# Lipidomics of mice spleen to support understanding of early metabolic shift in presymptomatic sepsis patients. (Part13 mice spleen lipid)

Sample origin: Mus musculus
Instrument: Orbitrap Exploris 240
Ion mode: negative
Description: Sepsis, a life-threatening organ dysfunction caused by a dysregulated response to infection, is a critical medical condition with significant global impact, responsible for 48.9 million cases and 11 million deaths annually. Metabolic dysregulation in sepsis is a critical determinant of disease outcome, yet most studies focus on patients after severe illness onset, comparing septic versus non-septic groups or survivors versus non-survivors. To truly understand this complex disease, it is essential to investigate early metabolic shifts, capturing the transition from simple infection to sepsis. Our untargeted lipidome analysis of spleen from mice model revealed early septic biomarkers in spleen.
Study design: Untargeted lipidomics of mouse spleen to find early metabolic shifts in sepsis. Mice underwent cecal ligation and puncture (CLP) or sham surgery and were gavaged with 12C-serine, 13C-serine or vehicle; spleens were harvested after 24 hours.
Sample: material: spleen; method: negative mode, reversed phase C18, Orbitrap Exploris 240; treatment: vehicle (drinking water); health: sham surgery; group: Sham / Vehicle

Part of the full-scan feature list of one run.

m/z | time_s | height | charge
987.633 | 817 | 8.4e5 | 1
846.563 | 817 | 3.8e5 | -
877.214 | 817 | 1.2e6 | 1
822.601 | 817 | 1.1e6 | 1
203.074 | 817 | 9.9e5 | -
874.665 | 817 | 7.3e5 | -
1016.725 | 817 | 7.3e5 | 1
1131.134 | 817 | 5.9e5 | 1
1055.619 | 817 | 4.6e5 | -
983.619 | 817 | 4.5e5 | -
201.071 | 817 | 4.3e5 | -
227.493 | 817 | 4.2e5 | -
1032.156 | 817 | 3.0e5 | -
915.632 | 818 | 4.8e5 | 1
835.187 | 818 | 3.7e5 | -
1272.208 | 819 | 1.5e6 | 1
861.183 | 819 | 1.3e6 | 1
639.127 | 819 | 6.7e5 | -
1323.194 | 819 | 4.1e5 | -
907.227 | 819 | 1.5e6 | -
899.646 | 819 | 1.1e6 | 1
935.111 | 819 | 4.8e5 | 1
909.226 | 819 | 4.6e5 | -
889.197 | 819 | 3.9e5 | -
834.621 | 819 | 3.7e5 | -
821.631 | 819 | 3.4e5 | -
942.647 | 819 | 2.8e5 | -
961.618 | 819 | 2.7e5 | -
1322.190 | 819 | 2.7e5 | -
1262.179 | 820 | 1.4e6 | 1
1097.201 | 820 | 1.4e6 | -
1151.188 | 820 | 1.0e6 | -
730.575 | 820 | 7.7e5 | 1
1009.130 | 820 | 6.7e5 | -
1325.194 | 820 | 4.4e5 | -
461.116 | 820 | 3.5e5 | -
1204.281 | 820 | 2.3e5 | -
1380.221 | 820 | 2.3e5 | -
1153.188 | 820 | 1.4e6 | -
860.637 | 820 | 5.9e5 | -
1252.149 | 820 | 5.3e5 | 1
1156.186 | 820 | 4.8e5 | -
1023.219 | 820 | 3.5e5 | -
1081.185 | 820 | 1.6e5 | -
1254.147 | 821 | 1.0e6 | 1
1159.238 | 821 | 9.6e5 | 1
657.512 | 821 | 2.7e5 | -
1271.223 | 821 | 1.8e5 | -
830.606 | 821 | 1.7e5 | -
1228.225 | 822 | 3.8e5 | -
1213.159 | 822 | 3.2e5 | 1
1227.225 | 822 | 2.9e5 | -
1211.154 | 822 | 2.1e5 | -
1294.166 | 822 | 2.0e5 | -
1277.099 | 822 | 1.5e6 | 1
886.654 | 822 | 3.4e5 | 1
1129.261 | 822 | 2.0e5 | 1
1326.103 | 822 | 2.0e5 | -
780.590 | 823 | 1.4e6 | 1
754.575 | 823 | 5.0e5 | 1
1370.150 | 823 | 3.4e5 | -
754.356 | 823 | 3.1e5 | -
221.025 | 823 | 3.1e5 | -
848.577 | 823 | 2.3e5 | 1
210.950 | 823 | 2.0e5 | -
755.489 | 823 | 1.9e5 | -
844.605 | 823 | 1.8e5 | -
1224.183 | 823 | 1.7e5 | -
1372.149 | 823 | 1.6e5 | -
683.527 | 824 | 6.2e5 | 1
806.605 | 824 | 3.5e5 | 1
769.622 | 824 | 3.0e5 | 1
756.353 | 824 | 2.6e5 | 1
1283.093 | 824 | 2.5e5 | 1
764.385 | 824 | 1.7e5 | -
256.955 | 824 | 1.7e5 | -
1205.061 | 824 | 5.7e5 | 1
1010.131 | 824 | 5.3e5 | -
1084.147 | 824 | 4.1e5 | -
1012.128 | 824 | 3.6e5 | -
1252.066 | 824 | 3.5e5 | 1
1295.106 | 824 | 3.0e5 | 1
936.670 | 824 | 2.9e5 | 1
1251.068 | 824 | 2.8e5 | -
1075.113 | 824 | 2.1e5 | -
1094.174 | 824 | 1.9e5 | -
421.226 | 824 | 1.6e5 | -
1065.222 | 825 | 5.0e5 | 1
1076.116 | 825 | 4.7e5 | 1
1415.155 | 825 | 1.8e5 | -
343.994 | 825 | 1.6e5 | -
1339.068 | 826 | 3.1e5 | -
1085.217 | 826 | 3.1e5 | 1
964.211 | 826 | 2.5e5 | -
975.749 | 826 | 2.1e5 | 1
1337.064 | 826 | 2.0e5 | 1
1330.197 | 826 | 1.9e5 | -
910.652 | 826 | 1.8e5 | -
1383.215 | 826 | 1.6e5 | -
521.082 | 826 | 9.0e5 | 1
